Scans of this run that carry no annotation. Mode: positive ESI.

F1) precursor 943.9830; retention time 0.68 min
strong (>30%): 536.3858 675.6200 677.4319 696.6240 724.6579 771.0469 788.5818

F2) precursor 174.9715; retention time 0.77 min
strong (>30%): 99.9897 100.0733 100.9933 120.9478 138.9472 146.1227 156.9753 158.9716 161.1118 174.9741
medium (5-30%): 115.9980 126.9726

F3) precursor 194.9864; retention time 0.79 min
strong (>30%): 98.9734 107.0068 120.9567 136.8951 150.1318 156.9680 157.0103 186.9242

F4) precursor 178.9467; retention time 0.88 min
strong (>30%): 101.0068 116.9947 130.0638
medium (5-30%): 101.0773

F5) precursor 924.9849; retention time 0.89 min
strong (>30%): 922.0048 923.0071
medium (5-30%): 341.9396 451.9493 453.9545 565.9664 677.9829 789.9903 790.9964
weak (<5%): 245.9449 253.9084 409.6831 482.9772 557.5452 566.1501 611.4078 678.9684 698.5214 789.4089 843.9643 921.6725 924.9957

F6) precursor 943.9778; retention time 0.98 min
strong (>30%): 132.9876 383.0157 499.1597 532.9429 538.1337 664.7683 674.8849 683.8596 692.6733 742.6897 778.7361 943.9836
medium (5-30%): 179.0759 222.8036 249.8760 596.2950 628.8083 691.8774 713.4655 791.3389 831.6472 894.6952

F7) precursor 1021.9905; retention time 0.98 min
strong (>30%): 133.9925 409.8158 424.9782 598.8591 649.7569 731.6660 943.9772 945.9850
medium (5-30%): 323.1887 329.3795 532.3596 607.7858 697.7269 880.2578 880.4881 944.9935

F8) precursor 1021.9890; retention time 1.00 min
strong (>30%): 274.0741 509.9117 528.5096 551.7238 676.8621 721.3452 943.9877 944.1111 944.9952
medium (5-30%): 101.0013 483.9106 508.8427 599.8829 657.9053 711.6820 751.4923 865.0193 927.1519 942.6195 945.0653 945.9757 976.9254

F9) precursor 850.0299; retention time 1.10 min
strong (>30%): 185.9511 339.9272 460.9667 552.0274 623.7132 681.7430 808.0021
medium (5-30%): 385.8372 409.9207 471.9926 537.7784 563.9760 586.9424 593.6204 645.6997 650.9194 675.9559 681.1040 695.0013 808.9763

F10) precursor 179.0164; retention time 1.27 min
strong (>30%): 101.0052 103.0033 134.9574

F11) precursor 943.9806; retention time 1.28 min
strong (>30%): 177.9911 291.8600 371.3737 439.8403 442.7545 482.9305 491.7486 512.7517 604.7725 618.6490 624.7082 943.9873
medium (5-30%): 274.3246 622.4965 658.8144 681.8319 725.6388 741.8988 790.0134

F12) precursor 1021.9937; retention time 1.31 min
strong (>30%): 496.2913 520.0147 723.7307 819.7916 912.1992 943.9868
medium (5-30%): 106.9449 183.0314 352.8544 524.3491 574.0432 714.6569 723.8270 751.8792 815.3470 816.6035 943.2054 944.9920 945.0829 946.0088 946.1662 985.5719

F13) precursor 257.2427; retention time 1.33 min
strong (>30%): 128.9335 134.9541 136.9508 185.0592
medium (5-30%): 117.0141 184.0534 254.9369

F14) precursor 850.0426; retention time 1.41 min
strong (>30%): 161.0259 440.0239 496.8151 553.7640 556.9017 656.9510 675.9933 807.2524 807.9594 808.0033
medium (5-30%): 527.1058 555.0996 668.4843 807.1336 809.0120 810.0200
weak (<5%): 335.0425

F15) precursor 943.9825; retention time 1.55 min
strong (>30%): 132.9946 211.9037 342.2100 465.1514 533.7708 554.9308 565.9704 571.7189 645.7811 704.7531 743.0701 774.6766 785.8568
medium (5-30%): 406.1218 452.8540 480.7678 659.3763 734.6144

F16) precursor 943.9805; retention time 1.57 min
strong (>30%): 173.1938 332.8893 376.9522 380.0111 425.4712 444.4816 582.7938 601.6197 616.7347 648.7991 824.6776 902.0276 943.9711
medium (5-30%): 276.2730 419.8776 469.7774 523.0833 569.1711 602.0836 652.7035 902.0695

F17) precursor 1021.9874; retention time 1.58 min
strong (>30%): 167.0416 527.0374 680.3308 879.6801 888.5452 943.9749 944.9650 1005.9661
medium (5-30%): 504.5463 513.7753 708.7321 784.8529 878.0162 896.4473 936.8114 945.0349 945.7387 946.0142

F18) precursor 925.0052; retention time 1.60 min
strong (>30%): 922.0091 923.0117
medium (5-30%): 321.9361 565.9655 677.9803 789.9931
weak (<5%): 238.1881 245.9275 299.9292 310.9835 340.9555 413.9619 473.9536 543.9575 566.9701 657.9921 675.9920 729.8049 790.9893 809.3514 892.7382 922.4092

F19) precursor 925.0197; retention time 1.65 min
strong (>30%): 922.0099 923.0086
medium (5-30%): 113.0185 209.9670 238.9537 247.9314 308.0250 319.9288 369.9866 475.9709 543.8655 545.9645 563.9695 565.9584 566.9474 657.9899 676.9815 677.9832 724.0796 789.9937 824.6892 832.6415

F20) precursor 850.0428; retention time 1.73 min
strong (>30%): 808.0109
medium (5-30%): 107.9621 251.7880 286.9133 483.1709 486.7343 547.9202 606.8102 644.0032 644.0414 644.7092 655.0596 666.0164 675.9863 681.1199 714.1042 729.9609 774.8427 808.7911 809.0005 809.9915
weak (<5%): 490.8177

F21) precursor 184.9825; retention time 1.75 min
strong (>30%): 124.9711 126.9716 138.9683 149.9634 156.9653
medium (5-30%): 109.0651

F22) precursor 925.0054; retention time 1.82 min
strong (>30%): 922.0126 923.0160
medium (5-30%): 565.9637 677.9730 789.9919
weak (<5%): 146.8431 187.9679 196.8878 237.9365 238.9554 321.9267 321.9666 370.9559 433.9495 453.9458 551.9018 585.5793 677.9037 790.9839 791.9954 807.2133 922.1641

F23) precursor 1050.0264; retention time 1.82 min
strong (>30%): 114.1066 129.0548 482.8738 626.7896 629.6180 944.0016
medium (5-30%): 613.6595 645.5033 680.4921 729.0369 799.2992 919.6213 921.4570 982.3831 1005.9785

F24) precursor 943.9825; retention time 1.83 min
strong (>30%): 136.0092 367.2009 368.9192 369.2595 374.8645 507.3219 708.6579 776.1897 943.9801
medium (5-30%): 257.9778 397.9132 542.0335 605.5657 606.1193 608.1054 651.8342 661.8165 837.2363 887.4894 917.2263
weak (<5%): 342.1235 433.1849

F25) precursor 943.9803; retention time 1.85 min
strong (>30%): 221.7918 320.7034 386.9211 404.4748 456.8567 460.4329 475.7318 538.2449 560.8115 623.5842 625.6236 641.7360 649.6914 670.8327 744.8940 765.8936 785.0143 803.9700 921.9880
medium (5-30%): 442.7124 504.9262 560.1094

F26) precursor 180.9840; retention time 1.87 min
strong (>30%): 97.9719 100.9313 100.9973 101.9536 130.0048 159.9619

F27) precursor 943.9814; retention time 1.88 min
strong (>30%): 107.9684 133.9812 235.0837 437.7432 667.2906 719.8281 943.9717
medium (5-30%): 261.0688 359.3976 360.8669 363.1807 365.1253 400.3865 454.9319 494.8607 711.3999 744.9704 757.5665 790.4331 911.6172 922.9012 927.5750

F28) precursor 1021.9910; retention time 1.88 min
strong (>30%): 101.0013 526.5167 642.8107 785.5836 830.6096 943.9925 944.9867
medium (5-30%): 226.9465 617.1055 643.8052 714.7375 789.2852 805.6377 887.7148 943.9446 946.0265 1001.8854
weak (<5%): 102.9206

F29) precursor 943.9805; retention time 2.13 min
strong (>30%): 107.9683 194.1270 403.8146 446.9900 498.4888 508.4879 566.9508 571.8759 609.2640 681.2497 726.5180 739.6504 742.4841 775.3690 902.0108 922.0123 924.2798
medium (5-30%): 198.0063 931.1998

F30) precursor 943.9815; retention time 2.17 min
strong (>30%): 220.1082 533.2873 560.9617 586.7925 649.6754 656.8378 671.3165 715.2578 719.9977 768.6270 790.0009 803.2581 821.3475 831.4803 903.0306 927.7612
medium (5-30%): 793.0975 823.2137

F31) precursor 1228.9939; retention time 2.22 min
strong (>30%): 277.0305 631.7155 740.9432 952.6777 985.0270 1229.0038
medium (5-30%): 237.8407 455.0496

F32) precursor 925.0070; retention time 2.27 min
strong (>30%): 922.0095
medium (5-30%): 229.9304 433.9546 677.9832 789.9827 923.0072
weak (<5%): 194.9487 243.9450 250.9250 259.9506 321.9278 341.9445 362.9263 364.4142 390.4249 413.9759 453.9706 463.0244 565.9580 655.9529 789.8059 790.9933

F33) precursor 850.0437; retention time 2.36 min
strong (>30%): 132.9898 291.3326 627.9695 650.7409 694.1454 808.0026
medium (5-30%): 212.9128 430.8736 603.6999 655.9707 676.0378 698.9833 719.6664 808.9935 810.0040
weak (<5%): 471.5468

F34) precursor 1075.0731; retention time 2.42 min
strong (>30%): 129.0353 154.0908 155.0933 157.0452 775.1198
medium (5-30%): 763.6755 766.9240 786.7106 844.8147 876.7309 943.9688 944.9919 976.9191 1054.9263
weak (<5%): 222.8751

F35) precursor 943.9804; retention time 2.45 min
strong (>30%): 114.0469 135.0082 255.1498 298.0397 386.4629 413.2720 438.8344 446.8719 508.0075 599.0637 625.0608 676.7943 731.9298 848.0103 849.0133 918.2866 921.9995
medium (5-30%): 358.9408 429.9574 593.4189 660.0812 705.8149

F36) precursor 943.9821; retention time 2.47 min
strong (>30%): 275.0830 451.4949 683.6980 703.9493 707.7407 881.8881 887.3874
medium (5-30%): 140.0967

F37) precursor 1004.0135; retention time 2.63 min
strong (>30%): 379.7974 402.8792 502.4648 564.7444 584.7650 597.1121 752.5726 764.7590 817.5822 827.6060 841.8781 865.5926 908.0984 926.6045 943.9801 944.9938
medium (5-30%): 494.9312 616.7688 815.6541 833.2611 842.3748 944.6060

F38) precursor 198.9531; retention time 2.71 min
strong (>30%): 138.9502 158.9590 168.0728 170.0985 174.9557

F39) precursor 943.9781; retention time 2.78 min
strong (>30%): 278.1483 427.8098 475.2540 502.8662 506.9000 523.8523 568.8476 574.8683 582.6874 604.7376 615.6718 757.6312 853.9788 919.3121
medium (5-30%): 119.0390 310.8850 527.8596

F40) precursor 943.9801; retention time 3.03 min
strong (>30%): 107.9663 474.9293 499.7964 568.4022 608.9205 640.7283 735.6400 791.0096 829.8011 900.0623 902.0159 904.3666 906.6245 943.9810
medium (5-30%): 379.8676 501.0832 502.7954 665.8370 730.8219 731.0156 809.6124 833.9112

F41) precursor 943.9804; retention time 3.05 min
strong (>30%): 95.0121 107.9684 135.0037 194.1299 386.4751 392.4217 424.4742 427.0039 451.9778 497.8761 569.7269 591.7651 604.7335 768.6491 768.7553 943.9919
medium (5-30%): 499.8454 526.8410 627.6168 630.6570 677.9709 764.2094

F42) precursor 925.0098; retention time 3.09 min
strong (>30%): 922.0107
medium (5-30%): 565.9594 677.9798 789.9943 923.0106
weak (<5%): 185.9539 212.9189 229.9341 309.9315 321.9353 370.9901 563.9720 618.0054 678.9880 686.9082 697.7413 807.4218 905.1802 907.0315 921.8983 922.1406 922.7980

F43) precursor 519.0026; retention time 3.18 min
strong (>30%): 171.1046 236.1284 274.8885 288.9227 345.2652 371.3812 383.9514 404.7751 411.9422 413.9118 414.0778 429.8049 445.0480 472.9618 484.7296
medium (5-30%): 140.0662 254.1019 347.3394 359.3446 483.9543

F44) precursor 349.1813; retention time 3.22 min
strong (>30%): 115.0759 133.9166 136.9718 157.9319 175.9259 179.9347 194.9682 212.9538 216.8694 264.8772 267.9243 289.1224 301.0105 349.1848
medium (5-30%): 207.0699 231.7782 294.8871 305.1254 309.3641
weak (<5%): 220.1350

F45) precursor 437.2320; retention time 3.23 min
strong (>30%): 145.1044 152.9444 236.9702 254.9943 270.9299 282.9859 300.1154 311.1661 318.9415 327.0108 332.8675 345.0398 373.9786 384.9622 419.2782 435.2274 437.2332
medium (5-30%): 272.8727

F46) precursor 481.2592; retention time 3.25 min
strong (>30%): 156.9528 212.9333 251.0652 327.4067 354.8500 374.8488 476.0318 481.2593
medium (5-30%): 284.9209 292.8365
weak (<5%): 168.8418 273.1669

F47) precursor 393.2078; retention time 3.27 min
strong (>30%): 149.0315 226.1224 393.2107
medium (5-30%): 113.9937 120.0345 121.0287 203.0284 203.9199 227.0541 233.9587 254.1271 268.9218 271.1426 289.0747 299.9669 311.3589 320.6853 332.2211 342.0697 347.8586 352.1443 390.2556

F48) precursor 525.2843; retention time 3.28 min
strong (>30%): 189.0524 313.7199 395.0276 525.2812
medium (5-30%): 267.9142 293.1259 295.3518 297.1229 314.8596 330.8693 332.8744 339.9086 349.8474 353.8345 367.1966 368.8767 430.7211 431.8495 433.9531 455.0657 463.2212 488.1707

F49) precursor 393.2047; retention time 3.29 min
strong (>30%): 113.9386 139.0012 139.1138 184.9429 187.0220 249.0353 249.1107 255.9390 312.8113 315.9273 359.1635 393.2090
medium (5-30%): 97.9680 149.0217 317.3546 341.2422 344.8549

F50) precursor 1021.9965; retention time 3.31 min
strong (>30%): 107.9662 145.0540 250.1829 279.0786 411.1748 413.6606 635.7999 759.7584 775.6844 815.6937 944.0052
medium (5-30%): 571.8469 617.8665 659.4320 710.1627 792.0334 794.4045 843.2008 909.6342 942.6492 945.0050 984.9971

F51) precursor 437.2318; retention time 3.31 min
strong (>30%): 437.2314
medium (5-30%): 102.0963 169.0280 215.9908 223.9190 228.8933 230.0963 248.9221 282.9789 298.9027 310.0084 321.7412 331.7098 333.8738 367.2043 369.1979 379.1460 434.3431
weak (<5%): 432.4123

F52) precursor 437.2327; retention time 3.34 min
strong (>30%): 333.3465 437.2369
medium (5-30%): 97.9915 149.1260 156.9477 157.0425 158.9965 195.1431 196.9238 200.9295 215.0586 229.8276 233.1434 256.8630 314.9054 318.8629 337.0963 339.2410 343.1527 349.9329 392.2673

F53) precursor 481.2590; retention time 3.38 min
strong (>30%): 225.9728 350.9764 481.2638
medium (5-30%): 117.8985 167.0260 359.2766 365.8217 386.8074 394.8657 412.3057 449.1384 470.5409 475.4017 477.2609 479.0627 479.2282
weak (<5%): 218.1756

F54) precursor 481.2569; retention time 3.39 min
strong (>30%): 129.1030 170.9952 203.0965 216.9865 244.9688 273.2146 277.9360 278.8558 285.0082 295.1946 323.0814 333.0161 380.8181 419.0456 479.2674
medium (5-30%): 338.8601

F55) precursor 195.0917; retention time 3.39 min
strong (>30%): 138.9518 167.0517 167.0723 174.9754 181.2076 195.0901
medium (5-30%): 106.0638 117.0464 134.0986 136.9321 154.0687 169.0720 170.0829 177.0627 178.0600 193.1078
weak (<5%): 175.9561

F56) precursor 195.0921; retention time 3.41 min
strong (>30%): 134.9527 136.0300 138.9495 178.0600 179.0786 180.9693 193.0885 195.0903
medium (5-30%): 174.9820

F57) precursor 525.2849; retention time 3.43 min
strong (>30%): 525.2892
medium (5-30%): 107.9621 170.9979 231.1120 241.9318 273.1588 292.9013 313.8648 330.8805 362.8734 390.9798 465.5205 509.2423 523.2698
weak (<5%): 504.2020

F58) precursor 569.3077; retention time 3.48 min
strong (>30%): 569.3122
medium (5-30%): 163.0655 175.0400 227.8948 313.9137 324.9123 341.9301 363.8636 368.8885 378.0541 384.0528 392.2638 427.1312 433.9453 442.2770 481.8681 514.7816 565.4259 566.2402 567.6761
weak (<5%): 196.8318 227.9609

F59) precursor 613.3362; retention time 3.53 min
strong (>30%): 401.8531 613.3396
medium (5-30%): 230.9183 358.9145 376.8514 382.9185 385.1182 388.8534 436.3157 436.9562 438.0427 464.8463 515.2647 538.3094 567.4625 608.2375 611.3240

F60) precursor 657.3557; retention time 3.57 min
strong (>30%): 252.9868 255.1626 273.8467 278.1518 315.0470 347.9702 360.8628 368.0555 372.8708 391.9838 442.0508 444.8170 458.8752 498.0577 526.9274 531.2582 543.0577 547.2959 548.7869 602.1515 640.7983
medium (5-30%): 407.9164

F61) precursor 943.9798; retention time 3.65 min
strong (>30%): 243.0287 375.9129 412.1883 656.7104 736.8972 925.1384 943.9800
medium (5-30%): 211.0728 258.9785 319.1012 332.0179 424.4695 494.0015 545.9694 610.7824 699.7470 724.0035 736.5731 745.5399 753.6755 820.4924 922.0174

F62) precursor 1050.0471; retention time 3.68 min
strong (>30%): 129.0500 426.8309 479.3155 532.9524 604.9044 664.7173 686.7777 697.7325 864.6854 966.6011
medium (5-30%): 612.6978 717.7093 815.0007 819.5469 864.2758 910.7515 927.4743 946.0443 984.7415 1006.8109

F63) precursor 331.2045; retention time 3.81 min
strong (>30%): 220.0464 253.1351 259.1010 331.2084
medium (5-30%): 203.0597 227.1412

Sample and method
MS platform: maXis
Run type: standard
Method: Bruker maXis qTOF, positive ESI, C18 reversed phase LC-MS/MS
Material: natural product library compound MLS000863647
Dataset: NIH Natural Products Library
Accession: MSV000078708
